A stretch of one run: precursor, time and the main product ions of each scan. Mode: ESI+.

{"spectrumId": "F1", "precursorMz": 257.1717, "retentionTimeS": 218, "peak_list": [[257.171, 999], [188.148, 110], [185.063, 100], [102.087, 88], [159.042, 73], [179.098, 73], [239.152, 67], [203.140, 58], [133.006, 52], [255.108, 52], [253.835, 37], [223.082, 34]]}

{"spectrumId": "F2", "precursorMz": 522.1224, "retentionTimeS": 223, "peak_list": [[274.071, 999], [522.124, 527], [231.053, 124], [275.087, 120], [133.088, 76], [127.038, 64], [203.056, 63], [221.131, 62], [329.150, 59], [131.075, 49], [230.041, 47], [476.158, 47], [274.008, 45], [161.093, 43], [183.139, 43], [217.132, 43], [299.201, 43], [86.097, 41]]}

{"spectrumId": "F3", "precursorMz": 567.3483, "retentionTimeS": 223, "peak_list": [[567.348, 999], [318.100, 633], [327.204, 534], [242.112, 524], [355.188, 406], [355.215, 381], [454.267, 351], [145.045, 237], [548.257, 232], [167.081, 208], [250.172, 193], [480.682, 183], [245.278, 178], [465.228, 178], [149.017, 173], [224.102, 173], [511.664, 173], [356.193, 168]]}

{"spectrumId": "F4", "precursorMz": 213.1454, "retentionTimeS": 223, "peak_list": [[213.146, 999], [195.119, 116], [194.164, 113], [193.133, 97], [196.128, 93], [168.982, 81], [171.001, 81], [133.088, 74], [123.078, 61]]}

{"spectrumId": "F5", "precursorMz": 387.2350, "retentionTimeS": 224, "peak_list": [[387.235, 999], [167.074, 32], [266.077, 21], [211.093, 16], [125.091, 14], [216.123, 14], [187.034, 14], [276.996, 14], [145.028, 13], [329.185, 13], [117.091, 12], [174.006, 12], [184.975, 12], [149.095, 11], [150.057, 11], [225.040, 11], [338.110, 11], [374.107, 11]]}

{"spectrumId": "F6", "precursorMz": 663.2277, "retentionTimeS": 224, "peak_list": [[149.095, 999], [121.100, 347], [353.094, 141], [361.091, 141], [150.094, 138], [660.318, 138], [131.084, 101], [94.072, 92], [217.052, 82], [293.062, 82], [93.069, 78], [329.069, 71], [547.676, 68], [655.678, 68], [301.078, 66], [362.098, 66], [375.083, 63], [151.104, 61]]}

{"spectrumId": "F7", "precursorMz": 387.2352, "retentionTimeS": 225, "peak_list": [[387.235, 999], [133.091, 28], [177.041, 21], [205.106, 18], [131.087, 17], [318.672, 15], [331.078, 15], [385.228, 15], [189.008, 15], [209.135, 15], [287.119, 15], [284.096, 13], [302.121, 13], [368.261, 13], [278.891, 12], [326.101, 12], [269.082, 12], [321.063, 10]]}

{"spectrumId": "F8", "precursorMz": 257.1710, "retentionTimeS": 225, "peak_list": [[257.172, 999], [239.149, 35], [237.105, 32], [81.072, 29], [195.031, 26], [85.066, 24], [133.087, 22], [159.066, 22], [219.020, 20], [137.132, 20], [236.098, 18], [211.135, 17], [221.157, 16], [163.146, 14], [135.104, 14], [138.026, 14], [188.011, 13], [255.151, 11]]}

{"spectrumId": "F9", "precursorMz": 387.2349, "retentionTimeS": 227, "peak_list": [[387.231, 999], [368.076, 145], [286.017, 105], [188.996, 87], [239.165, 87], [255.967, 84], [247.030, 79], [264.097, 71], [155.108, 69], [180.068, 69], [311.165, 66], [350.242, 66], [193.061, 63], [257.113, 63], [361.048, 63], [136.045, 61], [245.147, 58], [250.124, 58]]}

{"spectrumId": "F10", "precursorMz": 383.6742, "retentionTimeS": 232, "peak_list": [[383.676, 999], [374.669, 112], [375.164, 51], [360.679, 48], [368.678, 35], [242.082, 25], [274.104, 25], [349.230, 25], [260.137, 24], [237.059, 23], [124.077, 20], [369.680, 20], [332.093, 19], [261.137, 18], [179.069, 17], [274.151, 17], [169.072, 16], [199.085, 16]]}

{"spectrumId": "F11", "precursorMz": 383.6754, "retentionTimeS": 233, "peak_list": [[383.676, 999], [374.670, 159], [375.174, 76], [369.175, 42], [361.168, 35], [355.172, 33], [304.131, 27], [369.672, 24], [298.123, 23], [252.056, 22], [242.101, 20], [311.066, 17], [233.017, 16], [326.161, 16], [362.933, 16], [233.981, 15], [243.017, 15], [314.071, 15]]}

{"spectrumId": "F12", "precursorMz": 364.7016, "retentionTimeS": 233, "peak_list": [[86.096, 999], [339.162, 249], [136.077, 239], [134.027, 96], [165.107, 90], [282.111, 90], [326.185, 90], [229.106, 80], [251.059, 80], [125.058, 76], [146.098, 76], [185.088, 76], [224.106, 76], [327.177, 76], [155.083, 73], [320.138, 70], [340.168, 70], [119.085, 66]]}

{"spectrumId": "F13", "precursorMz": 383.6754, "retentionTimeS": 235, "peak_list": [[383.672, 999], [374.669, 177], [368.680, 140], [375.170, 73], [360.670, 64], [375.676, 59], [302.135, 58], [311.187, 56], [217.051, 54], [88.010, 53], [214.126, 53], [187.078, 51], [279.137, 51], [125.000, 50], [175.059, 50], [149.100, 48], [201.015, 48], [309.133, 46]]}

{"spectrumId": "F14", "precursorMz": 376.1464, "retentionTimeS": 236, "peak_list": [[376.147, 999], [130.064, 190], [198.024, 42], [242.114, 32], [250.840, 32], [358.125, 31], [202.067, 29], [304.066, 26], [316.760, 26], [181.027, 25], [199.069, 25], [116.986, 23], [297.114, 23], [324.061, 23], [365.108, 23], [170.023, 23], [186.091, 22], [286.079, 22]]}

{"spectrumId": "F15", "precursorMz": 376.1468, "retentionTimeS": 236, "peak_list": [[376.148, 999], [130.066, 88], [170.062, 83], [269.070, 72], [224.073, 59], [131.061, 54], [365.109, 52], [129.055, 51], [275.132, 51], [369.164, 47], [133.059, 41], [330.154, 41], [140.996, 39], [204.069, 39], [300.068, 38], [313.109, 38], [166.018, 36], [202.988, 36]]}

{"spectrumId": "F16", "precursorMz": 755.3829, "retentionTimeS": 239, "peak_list": [[165.090, 999], [489.318, 363], [346.062, 208], [337.233, 133], [166.095, 127], [507.332, 120], [443.319, 112], [345.066, 110], [123.118, 107], [349.241, 93], [81.070, 86], [329.181, 80], [347.071, 79], [491.369, 70], [508.327, 70], [490.322, 65], [149.136, 63], [556.323, 61]]}

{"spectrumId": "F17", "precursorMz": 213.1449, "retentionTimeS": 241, "peak_list": [[213.145, 999], [124.004, 97], [125.986, 79], [179.060, 79], [195.096, 72], [195.125, 72], [197.118, 65], [135.112, 58], [149.939, 58], [211.195, 47]]}

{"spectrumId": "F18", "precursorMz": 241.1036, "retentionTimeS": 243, "peak_list": [[158.090, 999], [95.045, 969], [195.116, 969], [198.990, 969], [174.026, 847], [133.077, 726], [79.051, 696], [161.135, 606], [132.969, 454], [151.108, 393]]}

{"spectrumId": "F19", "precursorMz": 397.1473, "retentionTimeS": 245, "peak_list": [[397.146, 999], [325.127, 183], [179.113, 106], [221.023, 74], [326.133, 71], [326.083, 68], [98.070, 62], [147.107, 59], [147.045, 56], [205.118, 53], [205.971, 53], [355.197, 53], [327.133, 47], [311.148, 41]]}

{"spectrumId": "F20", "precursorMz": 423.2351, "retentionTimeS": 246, "peak_list": [[423.232, 999], [341.106, 156], [220.090, 151], [229.132, 146], [295.064, 146], [385.190, 141], [382.119, 121], [419.996, 121], [227.066, 116], [386.120, 116], [175.137, 111], [382.034, 101], [237.145, 96], [376.912, 96], [411.176, 96], [229.118, 86], [237.759, 81], [219.017, 71]]}

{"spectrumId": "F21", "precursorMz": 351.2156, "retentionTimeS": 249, "peak_list": [[349.240, 999], [349.188, 571], [237.024, 428], [259.055, 428], [309.169, 428], [319.730, 410], [161.137, 392], [149.095, 375], [210.037, 375], [227.109, 357], [245.097, 357], [261.176, 357], [349.154, 357], [151.038, 339], [189.111, 339], [220.984, 321], [305.021, 303], [300.027, 268]]}

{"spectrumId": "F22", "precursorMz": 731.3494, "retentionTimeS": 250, "peak_list": [[731.345, 999], [207.061, 367], [147.043, 251], [729.317, 236], [645.271, 203], [279.103, 179], [572.271, 169], [728.393, 169], [206.999, 159], [603.169, 159], [193.051, 145], [374.073, 140], [429.191, 140], [533.332, 140], [138.072, 135], [144.053, 135], [173.113, 135], [251.080, 135]]}

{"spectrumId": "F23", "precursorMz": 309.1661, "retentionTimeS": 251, "peak_list": [[309.169, 999], [255.046, 110], [177.004, 103], [117.083, 87], [215.153, 77], [275.200, 72], [115.075, 69], [245.144, 69], [251.930, 64], [271.152, 62], [173.108, 59], [270.066, 59], [291.193, 59], [107.079, 56], [128.105, 54], [177.159, 49], [167.098, 46], [241.118, 44]]}

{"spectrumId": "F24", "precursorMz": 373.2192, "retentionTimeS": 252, "peak_list": [[373.217, 999], [333.118, 77], [318.113, 75], [302.001, 65], [217.071, 58], [161.102, 54], [321.045, 53], [144.055, 51], [244.097, 51], [320.714, 51], [214.973, 49], [219.006, 49], [109.105, 47], [338.279, 46], [91.061, 44], [247.116, 44], [344.652, 44], [346.116, 44]]}

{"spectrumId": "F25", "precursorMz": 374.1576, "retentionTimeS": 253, "peak_list": [[325.122, 999], [374.159, 676], [333.122, 507], [287.117, 408], [244.099, 338], [255.158, 338], [318.113, 253], [293.136, 234], [185.067, 204], [372.248, 184], [325.090, 179], [228.053, 174], [156.038, 154], [263.150, 149], [229.075, 144], [165.059, 134], [251.125, 129], [98.970, 124]]}

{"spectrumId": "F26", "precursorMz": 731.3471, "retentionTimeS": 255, "peak_list": [[731.345, 999], [569.307, 141], [729.398, 97], [119.053, 95], [155.106, 85], [370.307, 83], [207.062, 77], [173.108, 75], [445.113, 70], [120.080, 68], [159.022, 66], [175.113, 66], [175.075, 62], [369.263, 62], [398.123, 62], [261.086, 60], [633.250, 60], [131.048, 58]]}

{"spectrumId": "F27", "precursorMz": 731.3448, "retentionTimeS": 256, "peak_list": [[731.346, 999], [569.289, 92], [729.335, 82], [570.298, 70], [569.248, 50], [157.097, 49], [347.088, 48], [269.177, 47], [282.151, 42], [119.092, 41], [207.055, 39], [138.125, 38], [473.181, 37], [274.187, 35], [590.337, 35], [127.043, 34], [147.041, 32], [173.116, 32]]}

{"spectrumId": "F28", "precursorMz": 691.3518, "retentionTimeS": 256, "peak_list": [[269.173, 999], [413.219, 364], [270.180, 346], [511.292, 316], [349.230, 248], [177.124, 236], [205.125, 177], [273.152, 148], [512.303, 148], [167.097, 130], [367.251, 121], [414.213, 121], [293.094, 112], [489.283, 109], [218.082, 106], [249.072, 106], [493.276, 106], [129.072, 103]]}

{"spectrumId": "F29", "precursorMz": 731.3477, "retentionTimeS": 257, "peak_list": [[731.349, 999], [269.178, 57], [569.282, 54], [727.830, 32], [229.139, 31], [619.256, 29], [374.163, 27], [570.291, 27], [347.076, 26], [407.245, 26], [636.329, 26], [569.339, 25], [729.290, 25], [471.213, 24], [127.039, 23], [628.310, 23], [272.189, 21], [181.084, 21]]}

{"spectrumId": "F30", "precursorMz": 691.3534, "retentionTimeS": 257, "peak_list": [[269.172, 999], [270.176, 269], [349.234, 191], [195.134, 168], [511.290, 161], [325.117, 151], [413.218, 151], [275.201, 148], [119.083, 146], [83.049, 121], [431.231, 110], [275.218, 108], [149.131, 93], [367.242, 85], [167.056, 76], [223.103, 74], [281.185, 74], [414.196, 74]]}

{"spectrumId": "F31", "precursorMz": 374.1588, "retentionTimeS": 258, "peak_list": [[325.123, 999], [244.090, 388], [374.154, 239], [85.029, 161], [345.138, 157], [175.078, 153], [207.083, 149], [222.106, 145], [201.089, 128], [155.106, 116], [293.136, 116], [363.196, 116], [285.160, 103], [195.127, 99], [293.051, 99], [320.144, 99], [351.153, 99], [318.094, 95]]}

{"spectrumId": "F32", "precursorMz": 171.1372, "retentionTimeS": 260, "peak_list": [[171.140, 999], [95.086, 136], [159.077, 73], [135.082, 68], [148.016, 60], [167.023, 60], [163.940, 57], [113.100, 55], [112.085, 52], [153.123, 47], [160.071, 29]]}

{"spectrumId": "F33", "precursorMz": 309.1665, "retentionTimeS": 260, "peak_list": [[309.166, 999], [245.118, 111], [271.173, 111], [204.022, 91], [266.981, 91], [161.128, 88], [254.036, 88], [101.058, 82], [81.069, 78], [196.150, 72], [189.043, 69], [148.081, 62], [289.250, 59], [230.268, 55], [291.217, 55], [233.108, 52], [167.099, 42]]}

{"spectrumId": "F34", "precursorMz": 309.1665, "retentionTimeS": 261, "peak_list": [[309.166, 999], [292.218, 113], [293.234, 86], [153.091, 72], [237.023, 70], [231.117, 62], [185.130, 60], [235.204, 60], [250.120, 55], [190.147, 53], [237.114, 53], [203.090, 50], [286.952, 50], [82.980, 46], [175.109, 43], [291.269, 41], [275.107, 38], [266.123, 34]]}

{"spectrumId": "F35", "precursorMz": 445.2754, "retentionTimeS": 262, "peak_list": [[445.277, 999], [443.254, 85], [425.309, 53], [117.091, 49], [308.128, 44], [165.087, 37], [231.050, 35], [399.059, 35], [153.073, 31], [382.207, 27], [427.331, 26], [427.293, 25], [124.079, 22], [281.076, 22], [399.293, 22], [81.022, 21], [147.099, 21], [155.104, 20]]}

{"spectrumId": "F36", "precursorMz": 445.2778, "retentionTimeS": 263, "peak_list": [[445.277, 999], [346.062, 51], [384.738, 36], [213.103, 28], [439.010, 26], [103.073, 25], [137.058, 24], [271.163, 24], [135.088, 23], [232.068, 23], [173.133, 22], [189.124, 22], [200.079, 21], [240.025, 21], [355.060, 21], [381.331, 21], [443.276, 21], [249.097, 20]]}

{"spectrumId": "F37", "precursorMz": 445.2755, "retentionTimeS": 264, "peak_list": [[445.280, 999], [245.209, 50], [349.661, 50], [132.012, 47], [231.020, 47], [443.234, 44], [86.062, 42], [193.119, 42], [221.042, 37], [285.092, 37], [251.184, 35], [341.093, 35], [383.299, 35], [169.045, 33], [233.172, 33], [95.082, 31], [204.999, 31], [211.092, 31]]}

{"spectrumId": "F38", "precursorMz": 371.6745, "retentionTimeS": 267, "peak_list": [[371.673, 999], [349.663, 122], [340.654, 93], [350.165, 59], [362.674, 53], [335.667, 43], [81.031, 41], [305.130, 38], [299.142, 37], [271.060, 35], [285.138, 32], [354.165, 32], [363.172, 32], [199.119, 28], [214.091, 27], [343.101, 27], [318.138, 24], [326.133, 24]]}

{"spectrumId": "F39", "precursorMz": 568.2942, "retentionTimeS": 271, "peak_list": [[99.044, 999], [568.298, 586], [106.042, 289], [281.240, 262], [300.121, 241], [429.150, 241], [395.110, 227], [309.166, 214], [237.287, 200], [490.187, 193], [138.092, 186], [231.117, 186], [436.109, 186], [131.048, 172], [303.150, 165], [350.242, 165], [365.075, 165], [347.163, 158]]}

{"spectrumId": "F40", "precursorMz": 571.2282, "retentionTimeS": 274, "peak_list": [[571.228, 999], [159.115, 266], [323.174, 227], [177.127, 71], [324.177, 68], [117.069, 59], [160.120, 46], [569.290, 37], [127.038, 36], [305.165, 34], [147.054, 29], [109.026, 19], [325.180, 18], [131.089, 16], [147.118, 15], [527.233, 14], [267.135, 12], [183.117, 11]]}

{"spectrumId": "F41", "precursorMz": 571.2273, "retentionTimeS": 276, "peak_list": [[571.227, 999], [569.292, 220], [159.116, 192], [323.175, 187], [117.068, 86], [324.175, 56], [305.163, 50], [177.125, 45], [147.055, 36], [115.052, 35], [160.121, 25], [527.234, 20], [187.107, 15], [371.148, 14], [127.041, 13], [118.074, 12], [131.082, 12], [527.327, 12]]}

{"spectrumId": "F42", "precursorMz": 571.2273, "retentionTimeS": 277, "peak_list": [[571.226, 999], [569.294, 568], [159.117, 214], [323.175, 191], [267.133, 75], [117.068, 71], [177.129, 62], [512.190, 57], [552.195, 54], [442.739, 53], [147.054, 52], [324.169, 48], [216.096, 43], [392.167, 43], [276.148, 41], [109.023, 40], [225.038, 39], [195.137, 36]]}

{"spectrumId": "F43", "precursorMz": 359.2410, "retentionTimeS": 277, "peak_list": [[359.238, 999], [151.072, 102], [329.219, 102], [299.165, 83], [331.026, 80], [256.954, 71], [159.115, 68], [237.028, 68], [243.162, 68], [295.091, 68], [175.114, 65], [209.007, 65], [260.962, 62], [312.138, 59], [357.195, 59], [277.054, 55], [253.143, 52]]}

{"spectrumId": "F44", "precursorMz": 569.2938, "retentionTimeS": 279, "peak_list": [[569.292, 999], [567.279, 95], [244.179, 60], [386.792, 58], [110.974, 52], [115.051, 52], [526.491, 52], [476.087, 47], [129.056, 46], [327.244, 44], [254.198, 43], [328.150, 41], [490.118, 41], [530.329, 41], [567.178, 41], [420.225, 40], [441.238, 40], [526.662, 40]]}

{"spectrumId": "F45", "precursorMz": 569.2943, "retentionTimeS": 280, "peak_list": [[569.292, 999], [567.289, 106], [159.114, 67], [415.212, 64], [535.103, 64], [471.211, 60], [248.058, 58], [133.026, 55], [395.712, 55], [526.495, 55], [235.071, 53], [479.253, 53], [480.738, 51], [293.128, 49], [443.162, 49], [235.139, 47], [323.175, 46], [323.251, 46]]}

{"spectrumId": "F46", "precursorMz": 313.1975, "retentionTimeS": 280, "peak_list": [[313.199, 999], [263.103, 81], [311.184, 79], [167.038, 76], [169.070, 76], [290.979, 76], [115.034, 69], [294.914, 69], [294.152, 56], [173.117, 54], [183.120, 54], [232.143, 49], [167.102, 42], [219.145, 42], [267.026, 42], [239.106, 39], [269.179, 32]]}

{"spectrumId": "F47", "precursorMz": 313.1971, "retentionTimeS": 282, "peak_list": [[313.198, 999], [183.100, 147], [185.115, 49], [222.052, 48], [269.097, 48], [84.079, 46], [97.030, 46], [103.102, 46], [293.138, 44], [127.109, 37], [237.107, 37], [253.035, 37], [254.049, 37], [257.127, 37], [265.101, 37], [271.141, 37], [296.045, 37], [159.031, 35]]}

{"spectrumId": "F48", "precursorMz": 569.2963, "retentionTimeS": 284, "peak_list": [[569.291, 999], [97.070, 123], [273.164, 123], [297.149, 116], [475.178, 116], [273.120, 105], [402.173, 101], [486.227, 101], [318.015, 97], [101.060, 94], [462.715, 94], [135.115, 86], [149.098, 86], [209.013, 86], [263.053, 86], [295.085, 86], [314.943, 86], [480.240, 82]]}

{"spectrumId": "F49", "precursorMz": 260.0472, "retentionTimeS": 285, "peak_list": [[225.041, 999], [224.062, 773], [260.046, 751], [226.043, 706], [186.029, 516], [227.038, 460], [195.030, 440], [207.031, 224], [223.063, 215], [210.009, 192], [209.007, 185], [224.990, 174], [228.025, 165], [158.026, 148], [159.023, 134], [167.055, 130], [187.030, 123], [241.010, 92]]}

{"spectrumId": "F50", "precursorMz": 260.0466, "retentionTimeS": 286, "peak_list": [[224.064, 999], [225.043, 649], [226.042, 467], [186.029, 428], [223.062, 416], [227.025, 333], [195.035, 329], [260.048, 308], [187.026, 213], [207.034, 190], [211.010, 103], [209.008, 95], [210.002, 89], [252.031, 89], [167.035, 85], [228.035, 83], [149.051, 79], [208.032, 72]]}

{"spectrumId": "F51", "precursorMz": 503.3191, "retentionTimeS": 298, "peak_list": [[503.316, 999], [313.136, 103], [501.294, 86], [279.159, 64], [183.004, 55], [500.755, 55], [404.081, 53], [151.075, 50], [397.023, 48], [402.190, 48], [378.157, 46], [448.113, 46], [233.170, 44], [286.094, 42], [317.062, 40], [341.046, 40], [149.011, 39], [424.988, 39]]}

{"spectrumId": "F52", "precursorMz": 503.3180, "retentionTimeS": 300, "peak_list": [[503.317, 999], [501.299, 100], [492.222, 96], [202.956, 66], [458.126, 60], [487.349, 58], [185.060, 56], [256.074, 56], [500.380, 54], [501.362, 54], [492.773, 52], [312.153, 50], [360.706, 50], [344.168, 48], [483.351, 48], [450.966, 44], [461.965, 44], [147.057, 42]]}

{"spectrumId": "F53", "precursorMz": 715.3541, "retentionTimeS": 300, "peak_list": [[715.351, 999], [553.302, 113], [373.154, 96], [554.305, 80], [353.258, 77], [351.237, 70], [713.352, 64], [535.202, 61], [713.307, 57], [363.094, 54], [173.032, 53], [493.140, 49], [257.072, 44], [132.982, 43], [149.107, 43], [271.234, 43], [307.055, 43], [312.139, 43]]}

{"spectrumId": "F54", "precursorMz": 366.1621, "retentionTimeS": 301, "peak_list": [[357.152, 999], [357.652, 294], [339.074, 249], [277.216, 230], [349.239, 203], [293.053, 190], [239.035, 176], [316.123, 172], [259.215, 163], [358.144, 163], [358.659, 163], [183.994, 158], [334.054, 158], [315.124, 149], [321.054, 149], [167.016, 145], [84.045, 136], [266.099, 136]]}

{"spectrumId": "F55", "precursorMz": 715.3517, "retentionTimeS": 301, "peak_list": [[715.352, 999], [351.243, 103], [352.236, 82], [493.144, 78], [713.325, 74], [713.453, 72], [353.265, 64], [658.345, 64], [322.157, 62], [329.210, 62], [175.149, 58], [421.136, 58], [588.783, 58], [688.795, 53], [147.118, 51], [84.055, 49], [191.146, 49], [313.085, 49]]}

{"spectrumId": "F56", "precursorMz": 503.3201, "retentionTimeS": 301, "peak_list": [[503.321, 999], [393.159, 143], [381.171, 130], [301.059, 126], [230.044, 122], [383.171, 122], [475.316, 118], [428.178, 113], [164.106, 109], [377.088, 109], [300.115, 105], [397.121, 105], [308.103, 101], [476.105, 101], [418.394, 97], [447.035, 97], [464.549, 88], [494.704, 88]]}

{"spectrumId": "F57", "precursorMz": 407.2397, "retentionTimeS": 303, "peak_list": [[407.240, 999], [101.059, 138], [405.222, 123], [117.089, 77], [280.093, 69], [388.061, 69], [293.965, 67], [362.165, 67], [299.118, 64], [130.038, 61], [269.117, 61], [332.983, 61], [345.204, 61], [212.032, 59], [308.167, 56], [351.004, 54], [367.059, 51], [99.079, 41]]}

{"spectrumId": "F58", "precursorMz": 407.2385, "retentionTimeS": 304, "peak_list": [[407.241, 999], [348.152, 95], [332.998, 82], [325.018, 72], [385.064, 65], [269.031, 61], [299.997, 61], [99.078, 58], [401.235, 58], [100.075, 56], [165.039, 56], [242.027, 54], [314.986, 49], [281.231, 47], [121.092, 44], [373.018, 44], [405.292, 44], [101.054, 42]]}

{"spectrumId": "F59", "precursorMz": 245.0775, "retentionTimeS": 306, "peak_list": [[245.074, 999], [207.104, 94], [145.113, 80], [227.999, 70], [234.032, 70]]}

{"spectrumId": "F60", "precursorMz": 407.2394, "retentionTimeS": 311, "peak_list": [[407.239, 999], [405.162, 129], [241.069, 117], [321.170, 103], [365.019, 77], [106.038, 72], [189.114, 69], [384.181, 69], [105.052, 66], [329.068, 66], [226.032, 63], [405.229, 63], [121.094, 57], [183.033, 57], [303.137, 54], [361.903, 54], [405.257, 54], [277.185, 52]]}

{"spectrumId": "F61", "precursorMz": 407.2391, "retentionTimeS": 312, "peak_list": [[407.242, 999], [211.022, 169], [241.076, 152], [179.095, 143], [334.049, 139], [279.034, 126], [186.053, 122], [263.065, 118], [293.133, 114], [314.099, 114], [404.851, 114], [281.972, 110], [405.224, 110], [95.083, 97], [124.020, 89], [311.236, 84], [335.091, 84], [405.260, 84]]}

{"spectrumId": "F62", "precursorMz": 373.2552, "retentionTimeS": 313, "peak_list": [[373.253, 999], [345.062, 357], [327.053, 180], [360.088, 125], [342.067, 107], [343.086, 92], [169.013, 90], [317.064, 90], [197.003, 82], [225.118, 76], [281.070, 74], [271.153, 68], [339.081, 60], [169.098, 57], [219.048, 57], [330.038, 57], [231.039, 53], [296.073, 53]]}

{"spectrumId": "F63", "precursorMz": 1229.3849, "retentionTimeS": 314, "peak_list": [[425.120, 999], [827.252, 227], [426.124, 190], [395.072, 187], [828.256, 95], [410.097, 61], [396.076, 39], [829.260, 29], [427.124, 27], [411.095, 18]]}

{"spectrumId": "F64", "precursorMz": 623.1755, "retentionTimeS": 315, "peak_list": [[623.178, 999], [401.068, 711], [409.084, 256], [416.089, 245], [402.073, 241], [425.117, 171], [392.068, 120], [593.116, 116], [379.055, 91], [392.290, 80], [593.629, 80], [424.114, 75], [373.089, 68], [296.058, 64], [339.069, 64], [422.049, 64], [312.063, 60], [395.062, 56]]}

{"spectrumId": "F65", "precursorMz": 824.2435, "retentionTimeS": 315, "peak_list": [[425.119, 999], [395.072, 219], [426.123, 179], [410.096, 80], [623.179, 52], [401.068, 38], [396.074, 33], [427.123, 25], [623.680, 23], [411.101, 18], [624.185, 11]]}

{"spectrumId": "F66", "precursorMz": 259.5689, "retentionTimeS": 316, "peak_list": [[233.037, 999], [223.062, 153], [225.045, 130], [212.027, 121], [226.037, 112], [257.056, 107], [155.977, 102], [217.119, 84], [256.747, 79], [123.109, 65], [162.059, 51]]}

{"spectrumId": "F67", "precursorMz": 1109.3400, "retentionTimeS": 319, "peak_list": [[365.099, 999], [425.116, 410], [366.099, 278], [767.228, 170], [426.122, 87], [707.224, 77], [350.075, 71], [768.220, 67], [410.102, 59], [335.054, 58], [395.075, 55], [769.249, 36], [750.355, 34], [365.036, 33], [383.109, 32], [551.272, 32], [654.534, 32], [289.105, 31]]}

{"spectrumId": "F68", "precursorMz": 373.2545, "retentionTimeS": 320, "peak_list": [[373.259, 999], [345.053, 181], [371.234, 110], [343.072, 67], [326.966, 63], [363.906, 61], [339.282, 59], [299.943, 55], [328.089, 55], [161.077, 53], [245.061, 53], [336.034, 51], [360.094, 49], [327.055, 47], [371.123, 47], [300.054, 45], [169.108, 41], [189.132, 39]]}

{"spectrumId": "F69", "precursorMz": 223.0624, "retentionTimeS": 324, "peak_list": [[191.001, 999], [151.022, 666], [199.014, 646], [200.953, 520], [135.117, 500], [210.031, 479], [209.000, 437], [123.113, 396], [206.993, 375], [207.020, 375], [180.982, 333], [148.975, 291], [150.099, 271]]}

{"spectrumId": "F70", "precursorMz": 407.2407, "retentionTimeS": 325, "peak_list": [[407.238, 999], [405.258, 104], [405.153, 85], [323.921, 82], [365.109, 80], [336.150, 70], [325.170, 68], [331.106, 65], [346.129, 58], [167.038, 56], [298.934, 56], [388.155, 56], [141.070, 53], [205.927, 53], [355.047, 53], [375.091, 53], [123.118, 51], [242.072, 51]]}

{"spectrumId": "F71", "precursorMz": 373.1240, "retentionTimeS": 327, "peak_list": [[371.243, 999], [170.048, 97], [125.097, 94], [338.248, 89], [272.965, 84], [315.082, 78], [162.983, 71], [279.027, 68], [316.086, 68], [328.097, 65], [339.083, 63], [260.819, 60], [370.750, 60], [235.157, 58], [149.016, 55], [258.933, 55], [312.083, 52], [276.108, 50]]}

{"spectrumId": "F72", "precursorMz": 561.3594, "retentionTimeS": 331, "peak_list": [[561.363, 999], [559.375, 129], [117.089, 73], [558.325, 71], [451.540, 67], [559.141, 67], [183.115, 62], [479.721, 60], [118.092, 55], [233.168, 55], [427.069, 55], [559.205, 55], [243.091, 53], [343.148, 53], [493.005, 53], [524.009, 53], [370.766, 51], [539.134, 51]]}

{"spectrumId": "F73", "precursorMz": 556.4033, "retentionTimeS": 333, "peak_list": [[556.401, 999], [117.103, 323], [300.905, 270], [539.372, 270], [203.174, 263], [491.015, 263], [441.727, 255], [450.891, 248], [107.080, 240], [334.854, 240], [425.317, 240], [468.190, 240], [480.161, 240], [117.091, 225], [291.206, 218], [251.084, 210], [426.501, 180], [459.083, 180]]}

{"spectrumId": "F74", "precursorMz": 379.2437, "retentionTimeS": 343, "peak_list": [[379.243, 999], [361.079, 80], [117.097, 77], [282.034, 77], [377.219, 74], [186.987, 63], [296.883, 60], [332.711, 58], [290.905, 52], [279.001, 49], [201.084, 44], [172.064, 41], [299.043, 41], [332.100, 38], [162.091, 36], [337.127, 33], [320.163, 30]]}

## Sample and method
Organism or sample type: Citrus sinensis
Mass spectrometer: maXis 4G
Extract: ethanol (100%)
Material: leaf
Study: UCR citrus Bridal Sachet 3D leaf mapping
